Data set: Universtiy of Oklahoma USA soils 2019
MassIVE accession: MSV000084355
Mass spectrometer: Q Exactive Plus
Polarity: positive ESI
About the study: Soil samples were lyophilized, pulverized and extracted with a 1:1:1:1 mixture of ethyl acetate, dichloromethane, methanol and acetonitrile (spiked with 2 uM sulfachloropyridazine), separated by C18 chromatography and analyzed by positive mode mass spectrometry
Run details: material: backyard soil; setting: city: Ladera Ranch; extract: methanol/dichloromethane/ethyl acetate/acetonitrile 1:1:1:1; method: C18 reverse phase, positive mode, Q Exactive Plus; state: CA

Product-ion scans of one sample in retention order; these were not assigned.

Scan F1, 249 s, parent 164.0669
# mz | I
56.965 | 0.036
82.014 | 0.138
100.025 | 1.000
118.035 | 0.254
120.102 | 0.033
123.041 | 0.165
140.030 | 0.095
140.982 | 0.105
141.025 | 0.356

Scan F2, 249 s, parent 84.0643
# mz | I
56.050 | 1.000

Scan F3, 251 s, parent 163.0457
# mz | I
80.945 | 0.134
84.960 | 0.071
116.966 | 0.220
117.070 | 0.063
122.019 | 0.070
138.034 | 0.075
139.982 | 0.414
140.030 | 1.000
145.065 | 0.055
163.046 | 0.492

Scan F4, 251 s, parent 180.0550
# mz | I
54.035 | 0.075
56.965 | 1.000
97.992 | 0.297
116.002 | 0.135
139.018 | 0.032
156.974 | 0.030
174.985 | 0.189

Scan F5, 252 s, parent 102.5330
# mz | I
56.965 | 1.000
70.013 | 0.102
79.018 | 0.344
88.023 | 0.216

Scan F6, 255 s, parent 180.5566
# mz | I
54.035 | 0.116
56.965 | 1.000
97.992 | 0.268
103.007 | 0.043
111.968 | 0.044
116.002 | 0.139
159.992 | 0.035

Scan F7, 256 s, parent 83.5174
# mz | I
56.050 | 1.000
61.184 | 0.161
71.431 | 0.212
71.434 | 0.302
76.047 | 0.161
80.783 | 0.148

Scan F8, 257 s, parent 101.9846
# mz | I
56.965 | 1.000
70.013 | 0.141
79.018 | 0.512
88.024 | 0.248

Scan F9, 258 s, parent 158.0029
# mz | I
56.966 | 0.052
78.998 | 0.216
97.008 | 0.645
106.992 | 0.626
112.076 | 0.033
112.112 | 0.036
120.024 | 0.055
125.002 | 1.000
130.008 | 0.118
148.018 | 0.121

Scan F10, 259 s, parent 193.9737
# mz | I
58.066 | 0.247
107.049 | 0.182
135.044 | 1.000

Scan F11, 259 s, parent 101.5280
# mz | I
56.965 | 1.000
70.013 | 0.178
79.018 | 0.543
88.024 | 0.160

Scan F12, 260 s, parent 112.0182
# mz | I
56.965 | 0.385
61.040 | 0.184
68.008 | 0.324
77.013 | 1.000
84.081 | 0.050
86.019 | 0.280
88.005 | 0.064
89.002 | 0.886
96.957 | 0.052
98.008 | 0.664

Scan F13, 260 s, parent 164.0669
# mz | I
82.014 | 0.160
100.025 | 1.000
117.966 | 0.035
118.035 | 0.250
123.040 | 0.171
140.030 | 0.060
140.982 | 0.081
141.025 | 0.327

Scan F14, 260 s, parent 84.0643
# mz | I
56.050 | 1.000

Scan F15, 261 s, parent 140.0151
# mz | I
56.965 | 0.294
74.097 | 1.000
114.089 | 0.071
116.966 | 0.081
116.972 | 0.078

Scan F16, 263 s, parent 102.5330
# mz | I
56.965 | 1.000
70.013 | 0.146
79.018 | 0.395
88.023 | 0.254

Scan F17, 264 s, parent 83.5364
# mz | I
55.169 | 0.184
56.050 | 1.000
64.570 | 0.177
77.348 | 0.192

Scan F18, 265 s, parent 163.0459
# mz | I
80.945 | 0.086
84.960 | 0.047
98.956 | 0.031
105.034 | 0.340
116.966 | 0.161
122.019 | 0.073
138.034 | 0.079
139.982 | 0.282
140.030 | 1.000
163.046 | 0.472

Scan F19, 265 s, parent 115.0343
# mz | I
69.070 | 1.000
70.066 | 0.459
73.065 | 0.142
80.058 | 0.124

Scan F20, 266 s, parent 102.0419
# mz | I
56.965 | 1.000
70.013 | 0.142
79.018 | 0.438
88.024 | 0.280

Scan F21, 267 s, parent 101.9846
# mz | I
56.965 | 1.000
70.013 | 0.120
79.018 | 0.503
88.024 | 0.235

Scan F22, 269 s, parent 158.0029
# mz | I
56.965 | 0.081
78.998 | 0.234
97.008 | 0.707
106.992 | 0.579
112.076 | 0.033
112.112 | 0.047
120.024 | 0.082
125.002 | 1.000
130.008 | 0.117
148.018 | 0.119

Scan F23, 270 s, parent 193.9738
# mz | I
58.066 | 0.242
107.049 | 0.189
135.044 | 1.000

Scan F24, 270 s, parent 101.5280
# mz | I
56.965 | 1.000
70.013 | 0.181
79.018 | 0.532
88.024 | 0.163

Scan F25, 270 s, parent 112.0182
# mz | I
54.919 | 0.052
56.965 | 0.401
61.040 | 0.122
68.008 | 0.382
68.012 | 0.051
77.013 | 1.000
86.019 | 0.115
89.002 | 0.902
95.025 | 0.059
98.007 | 0.524

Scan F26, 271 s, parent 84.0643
# mz | I
55.055 | 0.035
56.050 | 1.000
57.912 | 0.032
67.055 | 0.038

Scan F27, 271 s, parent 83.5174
# mz | I
55.055 | 0.263
56.050 | 1.000
61.417 | 0.210
62.242 | 0.239

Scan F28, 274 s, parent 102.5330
# mz | I
56.965 | 1.000
70.013 | 0.094
79.018 | 0.373
88.023 | 0.188

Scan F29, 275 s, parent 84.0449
# mz | I
56.050 | 0.221
84.045 | 1.000

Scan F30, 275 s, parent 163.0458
# mz | I
80.945 | 0.118
84.960 | 0.060
98.956 | 0.038
105.034 | 0.136
116.966 | 0.151
122.019 | 0.070
138.034 | 0.081
139.982 | 0.315
140.030 | 1.000
163.046 | 0.508

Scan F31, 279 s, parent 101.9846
# mz | I
56.965 | 1.000
70.013 | 0.137
79.018 | 0.486
88.023 | 0.232

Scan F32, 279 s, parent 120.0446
# mz | I
56.050 | 0.071
59.074 | 0.047
72.098 | 0.046
102.092 | 1.000
120.045 | 0.220

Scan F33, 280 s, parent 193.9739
# mz | I
58.066 | 0.250
107.049 | 0.193
135.044 | 1.000

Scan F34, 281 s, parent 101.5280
# mz | I
56.965 | 1.000
70.013 | 0.184
79.018 | 0.518
88.024 | 0.165

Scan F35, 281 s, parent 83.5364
# mz | I
56.050 | 0.975
59.215 | 0.230
70.429 | 1.000

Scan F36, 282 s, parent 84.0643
# mz | I
56.050 | 1.000
57.070 | 0.033

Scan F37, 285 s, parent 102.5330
# mz | I
56.965 | 1.000
70.013 | 0.106
79.018 | 0.423
88.024 | 0.187

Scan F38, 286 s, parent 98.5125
# mz | I
56.965 | 1.000

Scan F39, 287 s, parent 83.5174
# mz | I
56.050 | 1.000
69.995 | 0.260

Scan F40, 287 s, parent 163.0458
# mz | I
80.946 | 0.075
84.960 | 0.044
105.034 | 0.050
116.966 | 0.116
122.019 | 0.053
138.034 | 0.084
139.982 | 0.231
140.030 | 1.000
163.046 | 0.579

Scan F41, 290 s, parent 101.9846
# mz | I
56.965 | 1.000
70.013 | 0.145
79.018 | 0.520
88.024 | 0.247

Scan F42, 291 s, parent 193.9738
# mz | I
58.066 | 0.256
107.049 | 0.203
135.044 | 1.000

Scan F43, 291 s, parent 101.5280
# mz | I
56.965 | 1.000
70.013 | 0.178
79.018 | 0.503
88.024 | 0.155

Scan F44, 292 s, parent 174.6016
# mz | I
58.961 | 0.223
84.960 | 1.000
92.950 | 0.420
99.987 | 0.160
102.970 | 0.158
113.964 | 0.278
122.019 | 0.206
148.088 | 0.156
151.018 | 0.152
159.969 | 0.143

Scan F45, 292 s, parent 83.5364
# mz | I
53.067 | 0.198
56.050 | 1.000
73.043 | 0.228

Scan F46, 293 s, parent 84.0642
# mz | I
56.050 | 1.000

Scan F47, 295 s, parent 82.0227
# mz | I
56.965 | 1.000
71.913 | 0.032
79.018 | 0.071

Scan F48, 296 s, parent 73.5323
# mz | I
52.968 | 0.078
55.055 | 1.000
56.050 | 0.754
57.034 | 0.392
67.072 | 0.063
71.787 | 0.070

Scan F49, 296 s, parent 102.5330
# mz | I
56.965 | 1.000
70.013 | 0.094
79.018 | 0.504
88.024 | 0.174

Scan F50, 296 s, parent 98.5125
# mz | I
56.965 | 1.000

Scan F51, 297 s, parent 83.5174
# mz | I
54.710 | 0.241
56.050 | 1.000
62.358 | 0.279
64.945 | 0.258
70.554 | 0.653
81.661 | 0.258

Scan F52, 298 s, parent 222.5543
# mz | I
56.965 | 0.077
158.970 | 0.068
174.985 | 0.047
176.980 | 1.000
181.986 | 0.097
194.991 | 0.146
199.996 | 0.806

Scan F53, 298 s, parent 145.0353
# mz | I
60.987 | 0.051
78.998 | 0.079
97.008 | 0.103
104.009 | 0.040
121.966 | 0.063
122.019 | 1.000
145.035 | 0.118

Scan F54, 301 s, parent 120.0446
# mz | I
70.934 | 0.187
74.061 | 0.070
75.985 | 0.041
102.092 | 1.000
120.044 | 0.082

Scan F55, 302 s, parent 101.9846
# mz | I
56.965 | 1.000
70.013 | 0.143
79.018 | 0.515
88.024 | 0.206

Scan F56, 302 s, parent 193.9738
# mz | I
58.066 | 0.251
107.049 | 0.184
135.044 | 1.000

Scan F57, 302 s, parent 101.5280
# mz | I
56.965 | 1.000
70.013 | 0.168
79.018 | 0.508
88.023 | 0.160

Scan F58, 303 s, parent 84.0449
# mz | I
56.050 | 0.226
84.045 | 1.000

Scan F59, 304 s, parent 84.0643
# mz | I
56.050 | 1.000

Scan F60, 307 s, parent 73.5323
# mz | I
56.050 | 1.000
56.510 | 0.084
57.034 | 0.454
57.045 | 0.098
65.069 | 0.087
71.178 | 0.231

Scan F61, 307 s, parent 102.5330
# mz | I
56.965 | 1.000
70.013 | 0.094
79.018 | 0.352
88.024 | 0.194

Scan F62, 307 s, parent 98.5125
# mz | I
56.965 | 1.000

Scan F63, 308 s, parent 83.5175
# mz | I
52.167 | 0.199
56.050 | 1.000
58.785 | 0.210
74.050 | 0.201

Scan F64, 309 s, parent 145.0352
# mz | I
60.987 | 0.051
78.997 | 0.076
97.008 | 0.124
104.009 | 0.036
121.966 | 0.065
122.019 | 1.000
145.035 | 0.127

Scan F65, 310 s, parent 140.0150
# mz | I
56.965 | 0.362
57.935 | 0.044
74.097 | 1.000
114.089 | 0.037
116.972 | 0.096

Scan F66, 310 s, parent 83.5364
# mz | I
56.050 | 1.000
63.920 | 0.226
67.915 | 0.222

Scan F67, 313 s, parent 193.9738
# mz | I
58.066 | 0.262
91.055 | 0.037
107.049 | 0.188
135.044 | 1.000

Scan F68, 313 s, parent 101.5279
# mz | I
56.965 | 1.000
70.013 | 0.166
79.018 | 0.512
88.023 | 0.163

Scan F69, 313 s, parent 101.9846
# mz | I
56.965 | 1.000
70.013 | 0.144
79.018 | 0.431
88.023 | 0.248

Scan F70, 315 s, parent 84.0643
# mz | I
56.050 | 1.000

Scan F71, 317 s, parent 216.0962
# mz | I
56.966 | 0.149
57.071 | 1.000
84.960 | 0.035
165.049 | 0.087
193.017 | 0.115
211.028 | 0.078

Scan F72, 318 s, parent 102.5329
# mz | I
56.965 | 1.000
70.013 | 0.097
79.018 | 0.444
88.024 | 0.189

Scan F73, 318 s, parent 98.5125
# mz | I
56.965 | 1.000

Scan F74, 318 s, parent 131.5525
# mz | I
69.070 | 0.036
78.998 | 0.047
80.993 | 0.037
86.097 | 0.473
97.008 | 0.120
99.004 | 0.502
104.009 | 0.036
122.019 | 1.000

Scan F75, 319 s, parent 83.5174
# mz | I
56.050 | 0.785
70.221 | 1.000
79.631 | 0.159

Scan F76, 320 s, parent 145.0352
# mz | I
60.987 | 0.047
62.930 | 0.041
78.998 | 0.072
97.008 | 0.110
104.009 | 0.037
121.966 | 0.089
122.019 | 1.000
145.035 | 0.165

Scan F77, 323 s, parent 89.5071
# mz | I
61.029 | 0.366
72.045 | 0.247
72.081 | 1.000

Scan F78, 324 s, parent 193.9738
# mz | I
56.965 | 0.044
58.066 | 0.215
107.049 | 0.183
135.044 | 1.000
151.062 | 0.039
152.947 | 0.031
166.086 | 0.048
170.957 | 0.034

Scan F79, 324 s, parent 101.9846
# mz | I
56.965 | 1.000
70.013 | 0.121
79.018 | 0.510
88.024 | 0.215

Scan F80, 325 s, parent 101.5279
# mz | I
56.965 | 1.000
70.013 | 0.169
79.018 | 0.505
88.023 | 0.170

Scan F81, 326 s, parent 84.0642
# mz | I
56.050 | 1.000

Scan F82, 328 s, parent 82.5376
# mz | I
55.055 | 0.999
56.965 | 0.323
63.885 | 0.211
71.058 | 1.000

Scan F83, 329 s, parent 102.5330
# mz | I
56.965 | 1.000
70.013 | 0.103
79.018 | 0.380
88.023 | 0.185

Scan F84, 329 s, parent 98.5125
# mz | I
56.965 | 1.000

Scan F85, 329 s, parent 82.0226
# mz | I
55.978 | 0.042
56.965 | 1.000
72.067 | 0.051
79.018 | 0.068

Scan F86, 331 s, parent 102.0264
# mz | I
56.965 | 1.000
70.013 | 0.159
79.018 | 0.449
88.023 | 0.249

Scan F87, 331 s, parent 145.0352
# mz | I
60.987 | 0.043
62.930 | 0.034
78.998 | 0.074
97.008 | 0.117
104.009 | 0.041
121.966 | 0.078
122.019 | 1.000
145.035 | 0.174

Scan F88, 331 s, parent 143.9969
# mz | I
70.066 | 0.045
84.960 | 1.000
85.040 | 0.032
98.060 | 0.155
98.097 | 0.045
102.970 | 0.164
125.987 | 0.043

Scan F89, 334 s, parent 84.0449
# mz | I
56.050 | 0.207
84.045 | 1.000

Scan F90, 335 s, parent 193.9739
# mz | I
56.966 | 0.037
58.066 | 0.264
107.049 | 0.183
135.044 | 1.000

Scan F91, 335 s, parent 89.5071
# mz | I
61.029 | 0.285
70.066 | 0.066
72.045 | 0.195
72.081 | 1.000

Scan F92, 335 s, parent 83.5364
# mz | I
56.050 | 1.000
60.935 | 0.431
73.043 | 0.370

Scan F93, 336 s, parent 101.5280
# mz | I
56.965 | 1.000
70.013 | 0.155
79.018 | 0.484
88.024 | 0.159

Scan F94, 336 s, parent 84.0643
# mz | I
56.050 | 1.000
67.055 | 0.038

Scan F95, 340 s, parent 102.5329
# mz | I
56.965 | 1.000
70.013 | 0.149
79.018 | 0.386
88.024 | 0.176

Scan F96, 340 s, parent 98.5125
# mz | I
56.965 | 1.000

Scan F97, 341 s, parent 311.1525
# mz | I
70.041 | 1.000
71.038 | 0.078
71.044 | 0.152
127.012 | 0.044
311.152 | 0.512

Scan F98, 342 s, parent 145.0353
# mz | I
60.987 | 0.038
62.930 | 0.042
78.997 | 0.054
97.008 | 0.110
104.009 | 0.035
121.966 | 0.100
122.019 | 1.000
145.035 | 0.172

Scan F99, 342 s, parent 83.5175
# mz | I
56.050 | 0.355
70.033 | 0.314
70.037 | 1.000

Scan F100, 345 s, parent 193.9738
# mz | I
58.066 | 0.265
107.049 | 0.203
135.044 | 1.000

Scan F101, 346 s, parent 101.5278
# mz | I
56.965 | 1.000
59.061 | 0.032
70.013 | 0.158
79.018 | 0.474
88.023 | 0.159

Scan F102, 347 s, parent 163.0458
# mz | I
80.945 | 0.065
84.960 | 0.075
105.034 | 0.138
116.966 | 0.072
122.019 | 0.098
138.034 | 0.071
139.982 | 0.203
140.030 | 1.000
163.046 | 0.636

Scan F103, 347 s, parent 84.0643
# mz | I
56.050 | 1.000

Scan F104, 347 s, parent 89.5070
# mz | I
61.029 | 0.316
70.066 | 0.053
72.045 | 0.175
72.081 | 1.000

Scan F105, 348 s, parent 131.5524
# mz | I
60.987 | 0.031
69.070 | 0.043
78.998 | 0.041
80.993 | 0.037
86.097 | 0.676
97.008 | 0.120
99.004 | 0.486
104.009 | 0.032
122.019 | 1.000

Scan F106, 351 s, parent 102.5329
# mz | I
56.965 | 1.000
70.013 | 0.115
79.018 | 0.336
88.024 | 0.177

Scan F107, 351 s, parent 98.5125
# mz | I
56.965 | 1.000
70.066 | 0.034

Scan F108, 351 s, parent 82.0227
# mz | I
56.965 | 1.000
67.510 | 0.088
76.516 | 0.087
79.018 | 0.101

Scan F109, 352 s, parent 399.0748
# mz | I
56.965 | 0.226
105.034 | 0.738
149.060 | 0.632
179.001 | 0.182
197.012 | 0.846
215.022 | 0.235
220.028 | 0.147
267.054 | 0.117
371.079 | 0.201
399.074 | 1.000

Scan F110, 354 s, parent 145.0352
# mz | I
62.930 | 0.052
78.998 | 0.056
97.008 | 0.130
104.009 | 0.033
121.966 | 0.112
122.019 | 1.000
145.035 | 0.209

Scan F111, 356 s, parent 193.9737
# mz | I
58.066 | 0.218
107.049 | 0.201
135.044 | 1.000
170.958 | 0.040

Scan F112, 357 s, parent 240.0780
# mz | I
53.039 | 0.047
56.965 | 0.129
95.049 | 0.105
105.034 | 1.000
163.027 | 0.059
179.001 | 0.078
197.012 | 0.288
208.057 | 0.133
215.022 | 0.062
220.028 | 0.040

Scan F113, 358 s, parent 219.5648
# mz | I
53.039 | 0.060
56.965 | 0.136
95.049 | 0.112
105.034 | 1.000
106.037 | 0.052
163.027 | 0.062
179.001 | 0.089
187.028 | 0.068
197.012 | 0.317
215.022 | 0.071

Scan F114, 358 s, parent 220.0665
# mz | I
53.039 | 0.050
56.965 | 0.160
95.049 | 0.110
105.034 | 1.000
106.037 | 0.096
163.028 | 0.057
179.002 | 0.065
197.012 | 0.285
215.022 | 0.079

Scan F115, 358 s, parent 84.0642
# mz | I
56.050 | 1.000
67.055 | 0.038

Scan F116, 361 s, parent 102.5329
# mz | I
56.965 | 1.000
70.013 | 0.134
79.018 | 0.418
88.023 | 0.172

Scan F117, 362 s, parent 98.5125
# mz | I
56.965 | 1.000
57.045 | 0.036

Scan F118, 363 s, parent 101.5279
# mz | I
56.965 | 1.000
59.061 | 0.032
70.013 | 0.150
79.018 | 0.479
88.023 | 0.158
